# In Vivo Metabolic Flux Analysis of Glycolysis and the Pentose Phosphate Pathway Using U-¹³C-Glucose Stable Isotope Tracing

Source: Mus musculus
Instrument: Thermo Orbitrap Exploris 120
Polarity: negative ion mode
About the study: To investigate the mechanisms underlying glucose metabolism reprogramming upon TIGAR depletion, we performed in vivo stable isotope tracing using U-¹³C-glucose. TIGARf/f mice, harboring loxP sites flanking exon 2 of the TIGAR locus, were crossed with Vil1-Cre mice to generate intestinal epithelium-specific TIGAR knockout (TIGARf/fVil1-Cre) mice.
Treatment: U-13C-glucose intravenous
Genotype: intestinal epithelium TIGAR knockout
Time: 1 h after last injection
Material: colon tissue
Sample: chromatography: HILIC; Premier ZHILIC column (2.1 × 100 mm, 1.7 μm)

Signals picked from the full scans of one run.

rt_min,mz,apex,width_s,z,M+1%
3.52,532.9250,5.7e5,9,1,18
3.52,396.9793,3.2e5,6,-,-
3.53,434.9479,8.6e5,9,-,-
3.53,980.7416,5.8e5,7,-,-
3.53,604.8654,3.1e5,11,-,-
3.53,494.9566,3.0e5,6,-,-
3.53,630.9019,5.8e5,8,1,18
3.53,883.7679,2.4e5,8,-,-
3.54,238.9939,6.1e5,10,1,10
3.55,158.9956,2.5e5,1,-,-
3.56,336.9710,1.1e6,9,1,11
3.56,208.1190,2.1e5,2,-,-
3.56,201.0255,1.1e6,12,-,-
3.56,92.0345,4.5e5,2,-,-
3.57,223.0823,5.0e5,3,1,13
3.57,159.9654,2.8e5,2,-,-
3.58,119.0170,3.5e5,2,-,-
3.58,132.9464,2.5e5,2,-,-
3.59,419.0638,9.0e5,4,1,15
3.59,418.0675,2.2e5,4,-,-
3.59,89.0244,2.1e6,8,-,-
3.59,88.0404,4.9e5,3,1,6
3.59,115.0513,3.4e5,3,1,15
3.59,459.2209,2.6e5,2,1,25
3.60,151.0183,3.0e5,2,-,-
3.60,221.0307,1.3e6,4,1,6
3.60,208.1190,5.3e5,4,1,12
3.61,235.9737,5.4e5,7,-,-
3.61,159.9654,4.0e5,2,-,-
3.61,90.0278,2.3e5,17,-,-
3.61,242.0435,6.4e5,2,1,7
3.61,119.0170,4.2e5,4,1,8
3.61,85.0295,2.9e5,5,-,-
3.62,112.0517,4.7e5,15,-,-
3.62,768.8141,2.1e5,8,-,-
3.63,201.1245,2.7e5,3,1,10
3.65,159.9654,4.3e5,1,-,-
3.65,134.0472,3.2e5,20,-,-
3.65,87.0087,2.7e5,2,-,-
3.65,102.0561,5.6e5,3,1,5
3.65,670.8372,2.5e5,8,-,-
3.66,132.9464,2.9e5,7,-,-
3.67,89.0244,1.8e6,2,-,-
3.68,172.9579,4.1e5,5,-,-
3.69,173.0568,5.5e5,4,1,18
3.69,99.0087,2.4e5,1,-,-
3.70,191.0197,3.1e5,3,-,-
3.70,103.0037,2.8e5,3,-,-
3.70,154.9474,6.4e5,5,-,-
3.70,92.0345,5.4e5,10,-,-
3.71,129.0194,9.4e5,4,-,-
3.71,158.9391,3.5e5,3,-,-
3.71,172.9579,4.6e5,4,-,-
3.71,108.0294,3.7e5,2,-,-
3.72,142.9986,1.3e6,6,1,7
3.72,166.0292,1.1e6,3,1,4
3.72,191.0197,4.8e5,1,-,-
3.72,196.9943,2.7e5,10,-,-
3.72,242.0436,9.1e5,5,1,7
3.72,154.9474,6.5e5,3,-,-
3.72,124.0074,2.7e5,3,-,-
3.72,290.0882,2.7e5,4,1,20
3.72,262.0933,2.6e5,4,1,13
3.72,173.0092,9.3e5,6,1,8
3.72,108.0294,4.3e5,3,-,-
3.73,87.0088,1.6e6,3,1,5
3.73,103.0037,5.5e5,11,-,-
3.73,170.0459,4.6e5,4,1,10
3.73,332.0988,3.2e5,3,1,22
3.73,105.0194,1.7e6,5,1,9
3.73,146.0823,1.3e6,3,1,7
3.73,191.0197,4.6e5,3,-,-
3.73,72.9931,2.7e5,4,-,-
3.73,199.0014,2.5e5,2,-,-
3.73,283.0685,2.1e5,3,1,15
3.74,220.1191,3.9e5,3,1,12
3.74,101.0244,3.3e5,5,-,-
3.74,139.0514,2.9e5,3,1,7
3.74,163.0248,2.6e5,8,-,-
3.75,179.0561,1.0e6,4,1,8
3.75,99.0088,4.1e5,5,-,-
3.75,130.0510,4.5e5,1,-,-
3.75,226.9964,4.2e5,6,1,7
3.75,182.0571,2.3e5,4,-,-
3.76,173.0931,4.3e5,2,-,-
3.76,300.0395,1.0e6,4,1,10
3.77,172.9579,4.2e5,2,-,-
3.78,130.0510,1.3e6,2,1,5
3.78,168.0244,4.1e5,1,-,-
3.79,116.9286,7.3e5,12,-,-
3.79,166.0133,4.0e5,2,-,-
3.79,165.0054,2.6e5,2,-,-
3.79,173.0932,1.3e6,2,1,8
3.79,105.0194,5.8e5,5,-,-
3.79,224.9589,4.0e5,2,-,-
3.79,221.9844,3.4e5,2,-,-
3.80,208.9851,6.8e5,2,-,-
3.80,79.9573,5.4e5,1,-,-
3.80,194.9059,4.4e5,4,-,-
3.80,206.0104,2.4e5,2,-,-
3.81,596.9450,4.2e5,1,-,-
3.81,612.9190,4.1e5,1,-,-
3.81,335.0494,1.7e6,2,1,13
3.81,574.9633,6.9e5,1,-,-
3.81,558.9891,4.2e5,1,-,-
3.81,449.9485,4.0e5,1,-,-
3.81,433.9745,3.6e5,1,-,-
3.81,824.9925,3.4e5,1,-,-
3.82,537.0073,1.2e6,2,1,8
3.82,787.0367,6.6e5,2,1,16
3.82,168.0181,6.6e5,2,-,-
3.82,411.9925,5.5e5,2,-,-
3.82,662.0222,3.9e5,2,-,-
3.82,248.9357,1.3e6,2,1,6
3.82,136.8917,6.1e5,2,-,-
3.82,912.0513,3.0e5,2,-,-
3.82,267.9461,2.6e5,2,-,-
3.82,134.8947,1.7e6,2,-,-
3.82,133.0142,5.0e5,5,-,-
3.83,874.0953,1.4e6,3,1,26
3.83,244.9395,6.5e5,2,-,-
3.83,226.9289,5.7e5,4,-,-
3.83,999.1095,3.2e5,3,1,27
3.84,179.0561,9.6e5,6,-,-
3.84,1005.1644,3.1e5,2,-,-
3.84,749.0805,1.9e6,3,1,21
3.84,624.0660,1.7e6,3,1,15
3.84,880.1499,8.7e5,3,1,30
3.84,205.9220,5.1e5,4,-,-
3.84,223.9326,2.8e5,4,-,-
3.85,755.1355,1.4e6,3,1,16
3.85,94.9808,2.2e5,3,-,-
3.85,380.0914,1.0e6,2,-,-
3.85,886.2049,7.1e5,2,1,31
3.85,81.9531,7.0e5,3,-,-
3.85,106.9809,6.5e5,3,-,-
3.85,1011.2187,2.4e5,2,-,-
3.86,505.1062,2.0e6,3,1,12
3.86,91.0504,1.6e6,1,-,-
3.86,111.0088,4.1e5,4,-,-
3.86,150.0230,2.2e5,3,-,-
3.86,125.0045,1.4e6,4,-,-
3.86,636.1755,8.3e5,2,1,17
3.86,80.9651,4.1e5,3,-,-
3.86,761.1903,4.0e5,2,-,-
3.86,892.2595,3.7e5,2,-,-
3.86,191.0197,1.4e6,4,1,17
3.86,115.0037,1.0e6,4,-,-
3.86,71.0138,8.7e5,5,-,-
3.86,72.9931,6.1e5,4,-,-
3.86,511.1610,4.1e5,2,-,-
3.86,211.0394,4.1e5,2,-,-
3.86,75.0088,3.6e5,6,-,-
3.86,185.0126,3.0e5,2,-,-
3.86,767.2448,2.4e5,2,-,-
3.87,229.9874,4.8e5,3,-,-
3.87,306.0766,2.4e5,2,-,-
3.87,189.0880,2.1e5,2,-,-
3.87,89.0244,2.0e6,4,-,-
3.87,135.0299,1.3e6,6,-,-
3.87,209.0303,5.7e5,4,-,-
3.87,147.0299,4.1e5,3,-,-
3.87,139.0433,2.8e5,6,-,-
3.87,777.1176,2.7e5,1,-,-
3.87,332.0446,2.2e5,5,-,-
3.88,119.9761,1.0e6,2,-,-
3.88,521.0332,7.0e5,1,-,-
3.88,396.0185,6.2e5,1,-,-
3.88,92.0344,5.2e5,9,-,-
3.88,136.0333,3.6e5,5,-,-
3.88,424.0547,1.1e6,1,-,-
3.88,430.1093,9.2e5,1,-,-
3.88,466.1232,4.1e5,1,-,-
3.88,142.9985,2.4e5,2,-,-
3.88,159.0774,2.2e5,1,-,-
3.89,244.1011,1.4e6,1,-,-
3.89,293.0327,5.5e5,6,-,-
3.89,298.1293,2.7e5,2,-,-
3.89,481.0458,9.9e5,1,-,-
3.89,441.0644,8.1e5,1,-,-
3.89,527.0848,4.3e5,2,-,-
3.89,194.0544,2.9e5,1,-,-
3.89,384.9715,2.3e5,4,-,-
3.90,252.0465,1.8e6,1,-,-
3.90,288.0135,1.7e6,2,-,-
3.90,294.0682,1.2e6,2,-,-
3.90,337.0597,1.1e6,1,-,-
3.90,583.0687,1.1e6,1,-,-
3.90,501.0658,1.1e6,1,-,-
3.90,687.0734,5.2e5,1,-,-
3.90,85.0043,5.1e5,4,-,-
3.90,235.9735,2.4e5,1,-,-
3.90,780.0319,2.0e6,1,1,24
3.90,826.0680,1.4e6,2,1,29
3.90,868.0897,1.2e6,2,-,-
3.90,665.0719,9.9e5,1,-,-
3.90,747.0748,9.3e5,1,-,-
3.90,950.0928,7.8e5,1,-,-
3.90,908.0712,7.1e5,2,-,-
3.90,944.0374,5.8e5,1,-,-
